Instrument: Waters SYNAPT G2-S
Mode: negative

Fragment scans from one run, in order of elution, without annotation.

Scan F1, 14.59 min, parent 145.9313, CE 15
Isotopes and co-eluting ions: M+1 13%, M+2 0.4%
60.4660, 100; 143.6089, 89; 104.5530, 74; 117.6525, 56

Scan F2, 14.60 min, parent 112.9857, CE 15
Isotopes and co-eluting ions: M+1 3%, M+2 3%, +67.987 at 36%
77.1037, 100

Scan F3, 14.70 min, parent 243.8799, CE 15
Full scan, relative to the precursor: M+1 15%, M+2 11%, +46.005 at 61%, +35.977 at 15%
164.8953, 100; 136.9353, 76; 207.8590, 68; 146.9616, 66; 78.9576, 61; 225.8667, 61;
178.0500, 59; 164.0347, 54; 229.8464, 46; 156.8891, 41; 208.8678, 39

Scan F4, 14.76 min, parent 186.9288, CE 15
142.9026, 100; 144.8978, 55; 107.0516, 52; 168.8617, 42

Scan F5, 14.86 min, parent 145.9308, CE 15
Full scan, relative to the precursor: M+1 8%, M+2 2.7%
61.5472, 100; 92.3789, 73; 69.6421, 51; 135.5624, 44; 84.6521, 38

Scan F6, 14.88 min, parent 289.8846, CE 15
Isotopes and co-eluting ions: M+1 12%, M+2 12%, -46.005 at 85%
225.8700, 100; 226.8748, 79; 227.8440, 72; 152.9068, 63; 139.9124, 50; 145.8962, 29;
208.2471, 29; 165.9031, 25

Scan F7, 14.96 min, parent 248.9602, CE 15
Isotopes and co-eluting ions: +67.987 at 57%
136.9224, 100; 138.9186, 78

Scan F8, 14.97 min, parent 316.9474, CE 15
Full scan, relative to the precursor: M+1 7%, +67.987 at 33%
228.8916, 100; 112.9847, 60; 226.8826, 42; 196.8918, 38; 211.8609, 34; 229.8926, 33;
252.0410, 31; 209.8727, 25; 227.8569, 22

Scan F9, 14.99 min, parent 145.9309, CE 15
67.5323, 100; 133.1436, 62; 119.3035, 48

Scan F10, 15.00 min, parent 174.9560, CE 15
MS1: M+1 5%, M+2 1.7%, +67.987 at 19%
102.9735, 100; 67.0866, 91; 146.9615, 71; 159.8924, 43
